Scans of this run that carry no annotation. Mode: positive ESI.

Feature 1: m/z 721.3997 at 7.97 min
> 91.0515 0.16
> 137.0655 0.21
> 151.0597 0.17
> 164.0564 0.26
> 165.0567 0.16
> 220.1225 0.21
> 221.0516 0.16
> 221.1345 0.16
> 234.1298 0.19
> 246.1282 0.30
> 247.2021 0.15
> 248.1476 0.39
> 249.1425 0.22
> 250.1491 0.15
> 262.1315 0.16
> 263.1552 1.00
> 264.1439 0.49
> 265.1526 0.24
> 278.1029 0.48
> 282.1342 0.15
> 295.1266 0.20
> 373.2088 0.24
> 385.2264 0.94
> 386.2304 0.45
> 387.2250 0.19
> 387.2798 0.16
> 440.2279 0.16
> 441.2444 0.20
> 442.2240 0.35
> 451.2530 0.19
> 479.3605 0.28
> 543.1951 0.16
> 685.3879 0.24
> 686.4001 0.17
> 687.3895 0.19
> 719.4084 0.20

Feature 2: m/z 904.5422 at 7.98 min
> 132.0533 0.07
> 152.0507 0.07
> 278.1132 0.14
> 299.2685 0.07
> 365.2953 0.08
> 367.1923 0.08
> 369.2426 0.09
> 371.2611 0.09
> 394.1615 0.07
> 449.3093 0.08
> 450.2628 1.00
> 451.2624 0.28
> 452.2662 0.13
> 453.1869 0.07
> 468.7376 0.07
> 471.1810 0.08
> 472.1724 0.09
> 472.2604 0.16
> 474.2582 0.16
> 475.2632 0.17
> 479.3455 0.27
> 480.3500 0.14
> 481.3502 0.07
> 484.1944 0.08
> 489.1868 0.07
> 491.2033 0.10
> 559.2763 0.09
> 560.2949 0.08
> 561.2814 0.21
> 593.2715 0.18
> 594.2684 0.10
> 595.2673 0.07
> 708.3417 0.35
> 709.3368 0.13
> 710.3363 0.12
> 723.2488 0.07

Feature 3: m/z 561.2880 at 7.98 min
> 145.1034 0.02
> 147.1172 0.02
> 173.1272 0.02
> 177.1246 0.02
> 187.1534 0.03
> 205.1586 0.02
> 215.1751 0.02
> 216.1801 0.02
> 248.1510 0.04
> 249.1522 0.02
> 282.1035 0.02
> 313.1784 0.01
> 421.3453 0.02
> 422.3588 0.02
> 433.1936 0.02
> 438.3653 0.02
> 439.3577 0.04
> 443.3169 0.01
> 447.9744 0.01
> 452.1982 0.02
> 461.3332 0.02
> 462.3482 0.02
> 477.2264 0.01
> 479.2702 0.02
> 479.3478 1.00
> 480.3514 0.34
> 480.5007 0.01
> 481.3007 0.02
> 481.3540 0.14
> 520.4030 0.02
> 558.2658 0.03
> 558.7669 0.02
> 559.2742 0.34
> 559.3875 0.02
> 559.5576 0.02
> 559.7671 0.02

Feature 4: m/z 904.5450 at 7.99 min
> 145.1020 0.09
> 152.0602 0.08
> 209.1077 0.07
> 226.9514 0.08
> 238.9114 0.07
> 278.0990 0.11
> 280.1023 0.08
> 371.2556 0.08
> 444.1868 0.09
> 445.1931 0.07
> 449.3019 0.14
> 450.2606 1.00
> 451.2641 0.28
> 452.2627 0.11
> 466.1733 0.16
> 471.1798 0.13
> 472.1724 0.08
> 474.2621 0.10
> 479.3423 0.53
> 480.3456 0.24
> 481.3446 0.14
> 483.3555 0.08
> 484.1926 0.09
> 537.2384 0.08
> 537.8057 0.08
> 548.6930 0.07
> 559.2849 0.10
> 561.1211 0.08
> 572.2835 0.08
> 593.2756 0.25
> 594.2770 0.09
> 595.2846 0.08
> 690.2733 0.07
> 708.3367 0.29
> 709.3347 0.12
> 902.4097 0.12

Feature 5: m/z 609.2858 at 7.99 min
> 125.0344 0.29
> 185.0284 0.27
> 311.1047 0.37
> 311.1960 0.24
> 337.4083 0.26
> 418.2802 0.24
> 421.2271 0.31
> 459.2171 0.35
> 460.2302 0.38
> 461.2017 0.32
> 476.2154 0.51
> 485.2307 0.35
> 493.2168 0.24
> 493.2533 0.34
> 494.2722 0.33
> 499.2339 0.23
> 502.2343 0.29
> 503.2404 0.31
> 504.2545 0.44
> 505.2613 0.37
> 515.2369 0.23
> 516.2438 0.35
> 521.2479 0.37
> 531.2363 0.50
> 532.2312 0.30
> 533.2559 0.26
> 534.2476 0.24
> 549.2518 0.40
> 550.2590 1.00
> 551.2527 0.68
> 552.2660 0.24
> 559.2311 0.65
> 560.2285 0.40
> 563.2640 0.40
> 577.2485 0.40
> 607.4231 0.24

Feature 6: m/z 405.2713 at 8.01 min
> 125.1347 0.59
> 129.0663 0.57
> 129.9901 0.70
> 135.0003 0.59
> 149.0191 0.61
> 163.1478 0.50
> 175.1489 0.58
> 189.1567 0.78
> 195.0907 0.50
> 195.1268 0.54
> 209.1080 0.47
> 211.1093 0.58
> 228.2314 0.74
> 237.1898 0.49
> 253.1332 0.79
> 261.2270 0.54
> 263.2405 0.62
> 277.2036 1.00
> 283.2613 0.63
> 307.2119 0.54
> 311.1824 0.63
> 315.2737 0.59
> 317.1628 0.49
> 317.1943 0.47
> 317.2231 0.63
> 321.2076 0.54
> 326.1540 0.47
> 342.6915 0.71
> 343.2626 0.47
> 345.1339 0.47
> 368.0814 0.53
> 370.2134 0.57
> 379.1946 0.47
> 389.2449 0.63
> 403.2629 0.54
> 403.3699 0.55

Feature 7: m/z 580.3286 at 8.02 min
> 138.0412 0.61
> 154.0467 0.47
> 160.9825 0.57
> 161.1289 0.43
> 192.1839 0.50
> 208.1367 0.46
> 263.1114 0.45
> 317.1876 0.47
> 334.2334 0.49
> 387.1896 0.44
> 406.2879 0.55
> 421.2400 1.00
> 451.2355 0.54
> 454.2710 0.55
> 459.2456 0.45
> 463.2210 0.99
> 464.2301 0.43
> 466.2082 0.46
> 467.8850 0.50
> 477.2338 0.69
> 494.2288 0.43
> 494.3040 0.45
> 519.4333 0.57
> 521.2725 0.65
> 524.3165 0.43
> 534.2140 0.43
> 535.2214 0.43
> 546.3058 0.47
> 549.2954 0.60
> 550.2714 0.44
> 551.2612 0.64
> 551.3116 0.73
> 552.3039 0.48
> 570.2303 0.58
> 577.3894 0.75
> 578.3195 0.90

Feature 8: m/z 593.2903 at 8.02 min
> 173.0774 0.27
> 253.1174 0.27
> 253.1522 0.27
> 253.9410 0.26
> 283.0973 0.26
> 293.1840 0.29
> 309.2342 0.26
> 313.1578 0.24
> 337.2234 0.26
> 352.2099 0.32
> 367.1927 0.24
> 384.1617 0.27
> 394.7540 0.28
> 439.2013 0.24
> 440.2526 0.25
> 451.2190 0.26
> 464.2258 0.25
> 466.2254 0.25
> 467.2397 0.26
> 491.2391 0.25
> 521.2325 0.30
> 535.2363 0.36
> 536.2391 0.38
> 536.6998 0.26
> 537.2767 0.39
> 549.2501 0.62
> 550.2567 0.51
> 564.2579 0.44
> 565.2647 0.52
> 575.2611 0.26
> 575.4871 0.28
> 577.2333 0.41
> 578.2508 1.00
> 579.2367 0.35
> 580.2482 0.26
> 590.4182 0.35

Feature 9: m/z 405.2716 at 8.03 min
> 104.9978 0.65
> 113.1367 0.67
> 119.0894 0.68
> 121.0995 0.54
> 123.1132 0.59
> 148.0854 0.55
> 165.1153 0.53
> 176.0978 0.66
> 181.9349 0.65
> 187.1399 0.61
> 222.0937 0.61
> 227.1354 0.55
> 229.1969 0.60
> 254.0834 0.59
> 274.1742 0.54
> 279.1576 0.56
> 279.2108 0.67
> 283.1907 0.60
> 286.0604 0.55
> 293.1530 0.73
> 294.3669 0.67
> 317.1931 1.00
> 322.2063 0.68
> 325.2202 0.56
> 327.2373 0.67
> 336.1781 0.58
> 337.2075 0.60
> 372.2608 0.72
> 378.9788 0.60
> 383.7871 0.66
> 385.2206 0.94
> 402.2879 0.56
> 402.3553 0.75
> 403.1870 0.86
> 403.2767 0.87
> 403.3237 0.68

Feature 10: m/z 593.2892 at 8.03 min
> 147.0897 0.16
> 169.0963 0.16
> 200.1468 0.15
> 207.1303 0.16
> 255.0674 0.16
> 289.2252 0.15
> 293.1325 0.20
> 311.1891 0.19
> 341.1277 0.20
> 343.2007 0.21
> 354.1655 0.15
> 358.8383 0.17
> 444.7047 0.18
> 448.2526 0.15
> 475.2182 0.17
> 477.2363 0.24
> 492.1826 0.19
> 521.2385 0.27
> 522.2470 0.25
> 525.2846 0.15
> 545.4407 0.16
> 547.2480 0.27
> 549.2458 0.61
> 550.2560 0.35
> 551.2490 0.34
> 561.2297 0.22
> 564.2800 0.24
> 564.3242 0.15
> 565.2636 0.22
> 566.2934 0.16
> 575.2609 0.32
> 576.2769 0.23
> 578.2510 1.00
> 579.2499 0.68
> 580.2572 0.16
> 591.2981 0.20

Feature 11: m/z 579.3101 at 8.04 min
> 133.0609 0.44
> 150.0943 0.46
> 151.0495 0.50
> 182.1550 0.53
> 184.0772 0.45
> 205.1281 0.50
> 246.1425 0.44
> 278.1248 0.45
> 295.2174 0.50
> 299.2043 0.44
> 300.1911 0.45
> 311.1294 0.45
> 311.1945 0.48
> 317.1731 0.53
> 327.0956 0.46
> 329.2039 0.73
> 345.2333 0.70
> 357.1858 0.47
> 392.2004 0.53
> 394.1728 0.45
> 417.2051 0.53
> 420.2438 0.61
> 429.2763 0.44
> 450.2371 0.65
> 477.2822 0.57
> 503.2516 0.51
> 521.2358 0.45
> 522.3114 0.45
> 533.2667 0.61
> 535.4281 0.61
> 536.2523 0.50
> 549.2753 1.00
> 551.2374 0.86
> 551.2764 0.53
> 561.2980 0.70
> 577.3704 0.78

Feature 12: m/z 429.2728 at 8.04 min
> 96.0890 0.55
> 125.0989 0.45
> 126.0308 0.47
> 130.0716 0.42
> 138.0042 0.49
> 151.0611 0.42
> 161.1439 0.43
> 170.0277 0.48
> 176.0609 0.48
> 177.0495 0.56
> 178.0781 0.64
> 181.1522 1.00
> 185.0399 0.43
> 187.1562 0.83
> 203.1802 0.45
> 205.0825 0.49
> 229.1867 0.44
> 246.1205 0.44
> 267.1116 0.51
> 274.1413 0.47
> 281.1794 0.45
> 302.1418 0.81
> 311.2900 0.63
> 343.1959 0.48
> 358.1449 0.43
> 358.6533 0.45
> 366.6549 0.53
> 371.1791 0.47
> 405.1575 0.49
> 418.2153 0.49
> 418.7037 0.43
> 423.2222 0.75
> 426.7135 0.65
> 427.2037 0.82
> 427.2359 0.63
> 427.3026 0.63

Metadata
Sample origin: Cyanobacteria
Instrument: maXis
Preparation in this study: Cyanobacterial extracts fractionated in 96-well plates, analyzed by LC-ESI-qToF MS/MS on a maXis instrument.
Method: LC-ESI-qToF MS/MS, maXis
Data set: Cyanobacteria
